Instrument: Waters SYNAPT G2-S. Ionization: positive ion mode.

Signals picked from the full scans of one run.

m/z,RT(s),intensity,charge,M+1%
886.780,637,1.6e4,-,-
921.724,637,1.3e4,1,61
827.706,637,9.8e3,1,65
370.354,637,9.2e3,-,-
848.766,638,1.6e5,1,55
874.781,638,7.3e4,1,58
895.711,638,2.8e4,1,64
617.146,638,2.2e4,1,37
926.802,638,1.0e4,1,67
836.765,639,1.5e5,1,52
810.749,639,1.4e5,1,49
869.694,639,5.8e4,1,59
551.501,640,2.0e5,1,37
577.516,640,1.1e5,1,41
565.516,640,7.9e4,1,38
862.781,640,7.8e4,1,56
591.531,640,2.6e4,1,43
695.183,640,1.4e4,-,-
831.678,641,5.9e4,1,52
603.532,641,4.1e4,1,41
883.710,641,3.1e4,1,64
888.797,641,2.3e4,1,57
930.843,641,1.2e4,1,60
857.694,642,6.2e4,1,57
824.764,643,1.3e5,1,47
850.780,643,1.2e5,1,53
876.796,643,8.2e4,1,54
864.795,643,5.1e4,-,-
902.812,643,4.5e4,1,60
838.779,644,6.5e4,-,-
886.730,644,1.2e4,-,-
909.725,644,9.5e3,1,58
845.692,646,5.6e4,1,52
871.709,646,5.3e4,1,57
897.726,646,3.5e4,1,61
865.799,646,2.6e4,-,-
579.531,647,4.6e4,1,39
923.742,647,2.0e4,1,61
605.546,647,2.0e4,-,-
593.547,647,1.3e4,1,44
